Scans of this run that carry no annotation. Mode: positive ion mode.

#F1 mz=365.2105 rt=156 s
129.101=18
130.087=26
141.100=23
147.110=23
157.097=33
158.098=6
167.078=7
169.098=7
185.090=17
185.163=100
186.166=16
209.093=7
212.140=8
213.159=66
226.118=10
238.119=13
244.128=12
256.127=10
259.135=7
262.139=30
284.122=25
300.191=17
315.672=6
333.176=14
334.179=7
356.203=19
356.707=14
365.209=32

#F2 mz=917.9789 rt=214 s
215.137=70
240.128=56
342.127=81
413.165=100
431.169=49
694.381=74
909.974=92

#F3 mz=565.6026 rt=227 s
102.055=4
104.051=5
120.080=8
129.103=41
130.107=9
147.113=7
167.077=8
185.089=8
195.074=5
199.105=5
209.090=7
213.089=20
215.139=6
226.119=17
240.134=15
243.127=8
258.153=4
262.139=18
276.157=5
316.129=6
327.167=5
344.127=8
391.188=5
409.207=10
416.160=4
492.790=5
547.343=5
565.602=100

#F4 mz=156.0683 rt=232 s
102.041=8
109.045=9
114.040=6
115.046=11
121.046=8
122.056=5
130.069=5
156.068=100

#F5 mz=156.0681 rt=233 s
102.038=6
109.046=5
114.041=8
115.047=9
121.047=7
122.055=6
129.065=8
156.068=100

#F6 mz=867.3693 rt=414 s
437.199=5
453.167=100
454.169=31
455.166=15

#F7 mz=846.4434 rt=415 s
119.085=44
120.088=6
129.054=5
133.065=5
135.079=25
136.083=7
147.065=8
281.137=14
281.171=6
415.210=84
416.214=33
417.214=7
432.238=46
433.234=21
434.242=3
437.191=100
438.201=4
439.179=5

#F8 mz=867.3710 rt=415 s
437.193=5
453.166=100
454.170=38
455.176=14
456.173=4

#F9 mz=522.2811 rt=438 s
124.997=14
184.073=100
337.268=8
520.331=36
522.281=9

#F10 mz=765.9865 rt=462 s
104.106=21
184.072=12
341.304=4
459.247=46
460.252=13
498.252=4
518.320=100
519.324=35
520.322=4
582.204=7
627.541=4
763.483=4
763.983=7

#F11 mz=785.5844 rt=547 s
146.980=13
184.071=100
200.950=9
242.940=6
514.889=5
603.533=5
646.846=5
650.875=10
781.562=8
782.553=9
785.576=18

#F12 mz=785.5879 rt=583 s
146.980=7
184.073=100
185.077=7
781.560=6
782.561=5
783.544=3
785.590=15

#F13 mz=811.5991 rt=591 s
124.999=4
146.982=22
184.074=100
185.079=7
349.211=14
350.223=4
602.501=4
605.544=4
624.502=6
627.536=5
751.520=4
755.492=4
807.579=16
808.585=30
809.596=13
811.597=10

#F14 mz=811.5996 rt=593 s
125.000=6
146.982=36
184.072=100
185.075=6
186.076=5
279.272=7
463.228=4
605.546=4
624.517=4
625.503=5
627.529=5
628.557=4
631.505=5
755.505=7
807.555=15
808.578=23
809.590=21
811.605=18

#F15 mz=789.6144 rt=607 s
146.980=7
164.008=8
174.953=6
184.073=100
185.076=7
200.950=15
226.949=6
242.938=7
310.933=11
514.887=10
582.876=8
603.544=13
782.548=5
785.593=15
786.590=10
789.620=10

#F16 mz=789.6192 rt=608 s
146.981=10
164.009=7
184.072=100
185.076=15
186.080=13
200.955=6
514.890=7
603.527=5
785.593=9
786.582=13

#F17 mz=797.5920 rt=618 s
146.979=9
184.073=100
185.076=11
780.540=5
781.554=5
784.587=6
793.588=10
794.602=6
797.593=11

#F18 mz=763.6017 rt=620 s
184.074=100
185.076=14
759.570=18
760.578=10
761.575=4
763.607=5

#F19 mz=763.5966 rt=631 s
124.999=4
184.073=100
185.075=12
186.078=3
577.517=3
759.571=24
760.571=17
761.576=7
763.597=6

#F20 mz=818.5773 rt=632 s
146.980=34
184.072=100
185.075=15
327.285=6
613.535=6
633.518=6
635.501=11
757.516=9
814.571=11
815.566=7
815.692=15
816.580=55
818.576=43

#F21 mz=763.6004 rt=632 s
98.983=3
184.072=100
185.074=8
186.076=3
759.566=13
760.566=10
761.578=4

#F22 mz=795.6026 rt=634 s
104.107=3
124.999=6
146.980=5
184.072=100
185.076=9
732.501=3
780.550=4
791.572=9
792.574=16
793.593=6
795.605=21

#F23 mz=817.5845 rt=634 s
146.981=33
164.997=7
184.072=100
185.075=12
611.525=6
633.518=14
635.505=11
756.490=5
757.516=10
759.505=5
813.643=10
814.574=15
814.674=10
815.572=16
815.634=6
817.581=24

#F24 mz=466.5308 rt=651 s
242.281=4
466.532=100

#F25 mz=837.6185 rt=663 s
124.997=5
146.982=9
184.073=100
185.078=6
226.952=5
652.607=9
653.544=4
768.538=8
816.580=7
833.591=7
834.588=21
835.607=8
837.613=8

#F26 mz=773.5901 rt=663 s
124.997=4
146.983=3
184.073=100
185.076=16
186.079=3
769.595=29
770.598=12
771.593=9
773.585=7

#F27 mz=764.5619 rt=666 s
120.970=3
125.000=5
146.982=6
184.074=100
185.072=3
279.267=5
482.364=4
627.538=3
760.579=4
762.503=6
762.610=8
764.561=8

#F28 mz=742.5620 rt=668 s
125.000=7
146.982=14
158.966=5
184.072=100
200.951=6
472.901=4
603.534=7
740.553=12
742.563=29

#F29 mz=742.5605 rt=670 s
124.997=5
146.981=16
184.073=100
185.073=6
535.517=4
536.515=3
537.488=4
604.523=4
681.486=6
740.555=30
742.562=30

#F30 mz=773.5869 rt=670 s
124.998=4
184.073=100
185.077=8
186.075=6
769.587=17
770.587=20
771.599=7
773.584=10

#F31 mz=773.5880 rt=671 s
125.000=5
184.073=100
185.075=10
186.079=7
769.587=26
770.599=16
771.601=5
773.588=10

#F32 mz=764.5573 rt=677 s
124.998=4
146.980=10
167.975=4
184.074=100
185.079=4
216.937=5
279.271=7
514.459=5
561.535=4
697.524=5
698.547=4
707.485=5
760.576=3
762.602=8
764.557=12

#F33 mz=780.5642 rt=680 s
125.002=6
146.982=14
184.072=100
185.072=6
575.502=5
721.467=6
731.503=5
780.559=13

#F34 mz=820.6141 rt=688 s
146.982=8
184.073=100
185.074=8
758.527=6
816.592=14
817.598=14
820.611=30

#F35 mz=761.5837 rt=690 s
184.072=100
185.074=7
756.541=3
757.553=4
758.557=6
759.558=3
761.582=13

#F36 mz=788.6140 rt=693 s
125.000=7
146.978=11
166.062=7
184.073=100
185.077=11
582.873=5
649.509=5
650.542=6
734.548=8
735.571=6
756.550=8
757.550=7
784.579=13
785.589=7
788.617=30

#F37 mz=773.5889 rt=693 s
125.000=5
184.073=100
185.075=10
186.078=5
756.554=3
769.585=9
770.598=17
771.606=19
773.588=9

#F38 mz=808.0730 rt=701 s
184.073=100
185.075=5

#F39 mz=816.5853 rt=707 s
125.001=4
146.981=8
184.073=100
185.076=9
186.078=11
629.539=9
630.543=6
757.518=10
761.577=8
812.605=27
813.609=19
813.670=21
814.630=10
814.679=15
816.589=10

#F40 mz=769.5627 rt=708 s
146.981=17
184.073=100
185.076=11
573.481=4
574.492=4
577.519=4
599.506=12
600.504=6
697.482=6
698.485=5
723.495=8
756.547=29
757.551=7
758.552=7
760.581=23
761.589=11
762.604=4
766.543=6
767.565=6

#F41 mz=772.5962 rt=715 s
146.982=15
164.004=4
184.073=100
185.080=4
186.077=5
441.241=3
551.503=4
573.481=5
577.514=4
599.500=8
600.513=4
756.549=12
757.562=10
760.581=23
761.580=8
762.588=3
768.581=6
770.608=14
772.600=5

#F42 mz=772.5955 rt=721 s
123.118=6
125.000=5
146.979=20
184.071=100
185.072=10
467.250=4
551.497=6
577.517=8
578.525=6
599.495=7
600.476=6
629.543=6
630.544=4
723.493=5
756.549=15
757.537=11
758.559=4
760.577=20
761.587=16
762.580=6
763.581=4
768.582=10
769.601=4
770.586=19

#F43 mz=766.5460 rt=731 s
95.083=4
146.981=11
184.073=100
185.076=25
186.079=4
339.292=4
629.550=4
700.471=4
700.506=4
756.550=10
757.555=5
761.588=4
762.591=28
763.590=18
764.567=7
764.607=6

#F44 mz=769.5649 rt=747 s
146.982=12
184.072=100
185.076=10
195.003=16
576.506=5
577.516=8
600.509=7
629.539=10
723.512=11
724.497=7
735.559=8
756.553=13
757.534=6
757.578=6
758.552=6
760.589=15
761.581=12
762.604=5

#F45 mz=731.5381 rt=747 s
125.002=4
184.074=100
185.076=3

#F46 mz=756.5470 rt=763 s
124.998=4
146.981=8
184.072=100
185.072=3
726.494=3
754.521=4
756.547=13

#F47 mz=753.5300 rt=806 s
125.001=5
146.976=5
166.059=5
184.073=100
749.528=5
753.526=3

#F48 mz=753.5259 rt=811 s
146.982=15
184.072=100
185.075=9
228.136=5
274.142=5
320.148=6
450.275=5
551.508=6
563.412=5
750.547=4
753.529=10

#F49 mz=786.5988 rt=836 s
124.999=5
146.982=7
174.951=7
184.072=100
185.076=9
200.954=5
647.510=4
782.560=11
783.568=10
784.502=4
784.558=3
786.598=29

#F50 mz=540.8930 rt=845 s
200.954=12
236.240=6
252.271=6
264.271=100
265.272=19
282.278=9
336.931=15
490.510=4
502.500=8
503.494=7
520.508=31
521.513=17
522.515=6

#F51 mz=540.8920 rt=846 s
200.951=41
252.271=15
264.268=100
265.275=23
266.282=5
282.283=14
283.281=5
336.929=20
404.913=14
502.495=8
520.512=51
521.516=28
522.522=6

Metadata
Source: Homo sapiens
Mass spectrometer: maXis
Study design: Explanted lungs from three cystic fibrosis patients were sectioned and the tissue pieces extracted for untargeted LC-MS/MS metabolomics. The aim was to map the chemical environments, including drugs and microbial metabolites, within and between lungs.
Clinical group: cystic fibrosis
Material: lung tissue
Extract: ethyl acetate:methanol:water 2:2:1
Dataset: Cystic Fibrosis Human lung tissue
Keywords: cystic fibrosis, human tissue, lung
MassIVE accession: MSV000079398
